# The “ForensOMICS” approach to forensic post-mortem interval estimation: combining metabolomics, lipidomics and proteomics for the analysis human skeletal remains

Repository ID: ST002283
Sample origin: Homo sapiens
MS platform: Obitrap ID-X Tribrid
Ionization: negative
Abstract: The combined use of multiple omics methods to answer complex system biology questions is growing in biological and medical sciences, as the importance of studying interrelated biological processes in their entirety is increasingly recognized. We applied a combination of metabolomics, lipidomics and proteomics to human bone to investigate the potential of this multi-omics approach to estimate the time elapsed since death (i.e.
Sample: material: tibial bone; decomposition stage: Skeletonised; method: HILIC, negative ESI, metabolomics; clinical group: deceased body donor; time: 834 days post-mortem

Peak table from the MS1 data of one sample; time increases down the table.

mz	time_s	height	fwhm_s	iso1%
730.616	558	4.9e4	5	-
784.612	558	4.7e4	5	-
826.583	558	4.0e4	7	-
771.610	558	4.0e4	5	-
724.522	558	3.7e4	3	-
650.571	560	6.3e4	5	42
894.678	560	4.2e4	6	-
972.698	560	4.0e4	3	-
913.660	561	2.0e5	5	51
732.574	561	1.5e5	4	63
778.560	561	1.5e5	7	60
981.648	561	5.4e4	5	89
758.650	561	3.5e4	4	69
975.629	561	3.5e4	4	-
700.506	561	3.4e4	4	-
934.708	562	5.5e4	5	54
785.649	562	4.8e4	7	40
890.690	563	7.0e4	6	64
798.635	563	3.4e4	9	-
658.555	563	6.3e4	6	42
841.619	563	3.8e4	6	-
738.923	563	3.6e4	4	-
668.581	564	1.7e5	4	45
1010.564	564	7.5e4	4	58
810.611	564	5.4e4	4	47
757.614	564	5.2e4	4	-
829.608	564	4.6e4	5	-
842.619	564	3.7e4	11	-
896.579	564	3.6e4	5	48
874.593	564	1.9e5	4	49
942.577	564	1.1e5	5	57
838.641	564	1.0e5	4	33
1016.581	564	6.1e4	4	-
938.566	564	4.5e4	5	-
777.590	564	3.6e4	9	-
1047.744	564	3.6e4	4	-
962.632	564	3.5e4	5	-
802.590	565	2.0e5	5	59
948.594	565	1.2e5	5	61
870.579	565	7.4e4	5	55
741.623	565	1.7e5	4	50
731.594	565	8.7e4	4	-
809.626	565	3.5e4	30	-
676.585	565	3.5e4	6	-
750.411	565	3.4e4	4	-
530.887	566	6.5e4	4	-
524.037	566	6.5e4	4	-
1011.686	566	6.4e4	6	74
688.667	566	4.5e4	6	-
687.663	568	7.9e4	4	-
759.614	568	4.7e4	7	-
572.430	568	4.3e4	3	-
796.627	568	9.2e4	5	52
682.632	568	6.5e4	3	-
774.805	568	3.8e4	12	-
526.848	568	3.6e4	36	-
740.638	570	9.6e4	6	48
1154.712	570	4.0e4	5	87
630.557	570	1.8e5	5	43
702.600	570	1.4e5	6	42
1086.725	570	1.2e5	5	71
770.649	570	1.1e5	9	52
657.576	570	9.1e4	6	41
760.619	570	8.4e4	8	-
1008.708	570	7.8e4	5	60
778.615	570	7.7e4	5	45
874.696	570	7.6e4	5	51
730.610	570	6.3e4	6	-
824.609	570	5.9e4	7	-
714.415	570	4.1e4	29	-
783.518	570	3.7e4	7	-
1061.759	571	1.7e5	5	67
794.722	571	3.9e4	5	-
842.669	572	1.9e5	5	53
832.642	572	5.2e4	4	-
693.621	572	4.9e4	5	-
910.656	572	3.9e4	4	-
603.581	572	3.5e4	5	-
1084.763	572	4.2e4	3	-
708.612	573	1.6e5	5	46
637.587	573	1.3e5	5	34
798.591	573	1.2e5	9	40
752.599	573	8.6e4	5	38
760.524	573	6.0e4	37	-
841.564	573	5.9e4	66	57
627.558	573	5.2e4	5	-
714.548	573	4.3e4	3	48
695.592	573	1.7e5	5	45
670.574	573	1.5e5	10	55
698.583	573	8.0e4	11	-
764.454	573	5.2e4	11	-
793.581	573	3.9e4	3	-
498.914	573	3.9e4	11	-
746.590	574	6.5e4	5	-
699.587	574	5.8e4	9	-
792.577	574	4.7e4	6	-
723.363	574	4.6e4	5	36
377.300	574	3.5e4	26	-
918.722	575	1.0e5	6	-
693.537	575	9.6e4	84	-
731.613	575	9.1e4	6	-
885.703	575	9.1e4	6	50
720.570	575	6.0e4	9	-
904.706	575	5.3e4	7	66
743.615	575	4.7e4	5	-
782.610	576	8.8e4	5	57
761.596	576	5.5e4	6	-
794.610	576	4.8e4	6	-
668.615	576	4.5e4	6	-
694.590	576	4.1e4	8	-
680.580	576	2.0e5	5	46
672.568	576	1.3e5	5	45
670.552	577	8.8e4	3	-
767.570	577	4.4e4	9	-
578.528	577	4.2e4	4	-
1125.620	578	7.6e4	5	-
730.525	578	2.0e5	4	45
989.645	578	1.3e5	6	66
1063.649	578	1.2e5	6	-
917.646	578	1.0e5	4	72
1057.632	578	9.0e4	5	63
1131.637	578	6.2e4	5	-
1193.606	578	4.7e4	5	68
810.641	579	1.5e5	5	62
696.648	579	8.2e4	5	47
985.634	579	6.6e4	6	65
856.631	579	4.9e4	4	57
979.773	579	3.6e4	7	67
799.664	580	8.0e4	5	52
671.576	580	4.6e4	5	-
1126.622	580	3.7e4	5	-
849.659	580	2.0e5	5	46
872.680	580	1.1e5	4	46
872.731	580	7.5e4	4	78
973.664	580	6.9e4	10	49
1064.652	580	6.5e4	5	-
1132.641	580	4.3e4	4	-
781.664	580	4.0e4	4	-
1053.620	580	3.8e4	6	64
747.594	580	3.7e4	16	-
876.684	580	3.7e4	6	-
641.590	580	3.7e4	4	-
605.405	580	3.7e4	5	-
817.610	582	3.8e4	4	-
771.636	582	1.2e5	6	51
872.625	582	6.2e4	3	-
894.621	582	5.0e4	4	-
775.639	583	1.5e5	5	55
759.522	583	1.1e5	67	-
729.544	583	9.8e4	6	47
839.620	583	4.3e4	4	-
761.576	583	1.0e5	4	45
605.586	583	5.5e4	6	58
797.660	583	4.5e4	5	54
796.594	584	1.7e5	24	-
439.282	585	1.0e5	12	-
576.513	585	6.3e4	3	37
683.505	585	6.0e4	8	-
932.736	585	4.7e4	4	87
910.681	585	4.6e4	11	-
633.342	585	4.3e4	7	-
739.576	585	1.0e5	5	48
354.279	585	7.0e4	5	-
441.279	585	4.0e4	11	-
681.506	586	9.7e4	23	-
579.570	586	6.3e4	6	52
830.535	586	5.9e4	26	-
840.563	586	9.7e4	94	-
945.646	586	3.6e4	24	-
370.242	587	4.8e4	9	-
574.847	587	4.1e4	16	-
744.626	587	1.4e5	6	-
714.615	587	5.2e4	5	-
909.679	587	4.8e4	22	-
911.678	587	4.7e4	8	45
827.584	587	4.6e4	23	-
725.647	587	3.5e4	7	-
952.755	588	1.6e5	6	64
846.656	588	1.6e5	4	64
776.811	589	3.4e4	29	-
924.672	589	1.0e5	5	48
654.602	589	1.0e5	4	44
724.644	589	9.8e4	6	-
919.597	589	6.7e4	14	-
992.658	589	4.3e4	3	-
644.574	589	4.1e4	5	-
502.857	589	3.5e4	18	-
726.538	590	1.5e5	4	36
758.595	590	1.4e5	5	46
676.623	590	1.2e5	6	43
705.596	590	8.6e4	3	53
810.641	590	5.1e4	6	-
715.618	590	4.9e4	7	-
674.584	590	4.3e4	5	-
688.599	591	1.6e5	5	53
786.626	591	1.3e5	5	62
800.642	591	3.9e4	6	-
818.562	591	3.8e4	6	-
646.610	591	1.2e5	5	47
828.591	591	1.0e5	5	52
